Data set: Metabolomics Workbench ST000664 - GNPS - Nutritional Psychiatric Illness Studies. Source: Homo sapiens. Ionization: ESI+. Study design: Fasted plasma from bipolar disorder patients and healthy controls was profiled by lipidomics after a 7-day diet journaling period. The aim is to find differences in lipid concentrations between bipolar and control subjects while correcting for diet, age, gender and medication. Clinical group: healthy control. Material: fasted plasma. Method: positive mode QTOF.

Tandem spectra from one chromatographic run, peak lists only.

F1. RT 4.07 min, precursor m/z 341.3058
341.307: 999 | 265.064: 103 | 324.333: 61 | 229.032: 51 | 59.063: 49 | 307.295: 45 | 161.844: 43 | 152.063: 42 | 259.057: 41 | 98.975: 34 | 93.076: 33 | 165.073: 33 | 71.089: 32 | 153.074: 31

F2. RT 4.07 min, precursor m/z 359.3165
341.304: 999 | 359.320: 667 | 267.266: 459 | 342.101: 400 | 298.940: 187 | 342.077: 156 | 234.913: 129 | 81.069: 117 | 136.931: 84 | 85.102: 78 | 137.137: 70 | 83.084: 66 | 299.012: 62 | 95.090: 59

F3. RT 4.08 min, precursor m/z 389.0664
195.035: 999 | 116.967: 327 | 371.053: 226 | 389.065: 100

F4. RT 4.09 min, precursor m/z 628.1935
371.099: 999 | 355.071: 985 | 628.192: 661 | 445.120: 322 | 281.052: 239 | 223.063: 207 | 341.016: 184 | 429.087: 178 | 266.997: 160 | 593.149: 106 | 297.081: 87 | 207.034: 78 | 504.222: 71 | 611.275: 64

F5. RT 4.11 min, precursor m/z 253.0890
195.036: 999 | 116.968: 650 | 59.062: 354 | 253.089: 104 | 134.978: 57

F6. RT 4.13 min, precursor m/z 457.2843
323.226: 999 | 457.282: 988 | 396.990: 241 | 232.983: 150 | 314.986: 146 | 397.253: 132 | 341.238: 110 | 397.269: 71 | 293.004: 58 | 396.940: 52

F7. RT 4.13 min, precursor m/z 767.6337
483.352: 999 | 767.636: 583 | 750.608: 343 | 233.176: 100 | 175.133: 100 | 291.219: 58 | 117.091: 48

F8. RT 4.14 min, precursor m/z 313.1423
149.021: 999 | 91.056: 748 | 313.143: 305 | 205.099: 106 | 59.065: 94 | 239.126: 76 | 121.033: 72 | 205.082: 47

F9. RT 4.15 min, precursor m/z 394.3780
59.063: 999 | 293.008: 636 | 232.981: 601 | 394.382: 550 | 195.121: 452 | 151.028: 362 | 149.024: 352 | 150.026: 235 | 377.326: 199 | 335.056: 105 | 311.013: 102 | 89.059: 91 | 148.890: 86 | 250.993: 66

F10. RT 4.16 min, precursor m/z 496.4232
496.418: 999 | 283.175: 697 | 479.391: 304 | 414.269: 290 | 184.074: 267 | 478.330: 134 | 133.085: 130 | 414.297: 120 | 89.064: 86 | 381.307: 80 | 177.113: 64 | 302.079: 59 | 461.394: 44 | 438.325: 43

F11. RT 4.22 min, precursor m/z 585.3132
195.036: 999 | 585.312: 201 | 116.967: 106

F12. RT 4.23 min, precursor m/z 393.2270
149.024: 999 | 150.026: 707 | 151.028: 313 | 333.024: 211 | 376.255: 120 | 286.977: 105 | 113.135: 103 | 195.036: 97 | 375.092: 90 | 358.334: 88 | 281.163: 78 | 167.035: 75 | 251.028: 73 | 244.925: 73

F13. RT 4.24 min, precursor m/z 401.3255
360.321: 999 | 383.311: 753 | 341.091: 729 | 296.954: 543 | 289.068: 530 | 341.300: 493 | 383.332: 448 | 59.064: 410 | 343.070: 269 | 88.077: 175 | 187.150: 171 | 381.016: 162 | 343.096: 154 | 195.038: 145

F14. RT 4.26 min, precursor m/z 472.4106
59.063: 999 | 338.230: 148 | 413.260: 89 | 437.402: 65 | 100.113: 62 | 149.026: 60

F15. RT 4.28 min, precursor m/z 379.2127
214.955: 999 | 149.022: 435 | 280.099: 423 | 195.040: 294 | 217.017: 289 | 279.105: 281 | 258.967: 271 | 318.996: 225 | 319.156: 200 | 256.970: 180 | 274.973: 140 | 258.930: 135 | 258.949: 90 | 232.967: 86

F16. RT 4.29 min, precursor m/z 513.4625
513.464: 999 | 352.261: 564 | 195.031: 420 | 496.329: 402 | 319.223: 358 | 221.129: 358 | 348.964: 337 | 100.112: 301 | 131.010: 275 | 460.274: 258 | 351.247: 225 | 341.242: 222 | 328.216: 218 | 327.206: 218

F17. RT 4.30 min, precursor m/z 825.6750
541.392: 999 | 825.676: 638 | 808.649: 310 | 175.133: 75 | 233.172: 66

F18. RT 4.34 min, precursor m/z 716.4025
699.375: 999 | 699.520: 427 | 565.294: 395 | 716.409: 304 | 573.405: 251 | 563.272: 197 | 119.085: 181 | 563.322: 145 | 431.236: 113 | 133.089: 91 | 291.236: 75 | 417.232: 71 | 656.216: 67 | 285.169: 66

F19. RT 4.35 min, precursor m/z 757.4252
757.417: 999 | 637.239: 199 | 695.165: 134 | 653.383: 101 | 695.224: 89 | 740.564: 61 | 184.073: 59 | 563.486: 53 | 466.291: 49 | 722.427: 45 | 697.392: 45 | 651.207: 43 | 59.062: 42 | 184.086: 38

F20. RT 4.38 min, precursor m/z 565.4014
371.053: 999 | 565.405: 535 | 195.036: 282 | 329.006: 131 | 310.998: 42 | 116.967: 41

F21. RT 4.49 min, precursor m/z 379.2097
214.954: 999 | 379.212: 384 | 256.965: 314 | 280.103: 313 | 318.973: 278 | 258.961: 225 | 149.023: 200 | 196.944: 186 | 217.020: 160 | 172.943: 154 | 362.332: 153 | 279.095: 120 | 154.928: 120 | 257.981: 118

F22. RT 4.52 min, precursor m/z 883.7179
599.432: 999 | 883.716: 828 | 866.691: 325 | 175.132: 83 | 233.174: 59 | 291.217: 46

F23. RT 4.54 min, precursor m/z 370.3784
59.062: 999 | 370.382: 911 | 312.327: 788 | 353.348: 409 | 353.205: 368 | 353.323: 368 | 338.341: 350 | 325.340: 275 | 353.298: 205 | 325.312: 186 | 59.072: 171 | 93.072: 168 | 100.109: 152 | 281.242: 146

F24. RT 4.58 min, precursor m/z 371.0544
371.055: 999 | 116.969: 359 | 195.032: 357 | 355.066: 192 | 195.046: 150 | 310.998: 90 | 59.067: 82 | 329.012: 46 | 184.879: 46 | 268.943: 42 | 268.957: 42 | 92.932: 33 | 195.059: 30 | 111.039: 18

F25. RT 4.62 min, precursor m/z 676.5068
338.342: 999 | 339.346: 955 | 321.315: 135 | 322.318: 119 | 303.304: 63 | 304.308: 63

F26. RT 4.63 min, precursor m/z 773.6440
436.310: 999 | 773.644: 441 | 376.288: 127

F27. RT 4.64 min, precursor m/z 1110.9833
773.644: 999 | 436.311: 787 | 1110.978: 575 | 360.326: 52

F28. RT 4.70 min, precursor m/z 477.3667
59.062: 999 | 417.165: 536 | 279.119: 335 | 223.054: 184 | 217.016: 182 | 195.046: 172 | 305.042: 162 | 442.340: 130 | 195.020: 129 | 361.086: 117 | 361.102: 117 | 278.114: 103 | 271.217: 102 | 436.307: 64

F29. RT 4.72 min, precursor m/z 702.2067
702.213: 999 | 355.068: 572 | 371.100: 490 | 445.122: 386 | 341.018: 371 | 429.089: 321 | 281.054: 172 | 223.064: 167 | 266.997: 124 | 667.177: 109 | 297.085: 84 | 207.030: 68 | 651.140: 58 | 519.143: 54

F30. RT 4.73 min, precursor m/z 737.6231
425.311: 999 | 737.629: 437 | 720.598: 242 | 175.135: 89 | 233.177: 65 | 117.091: 52
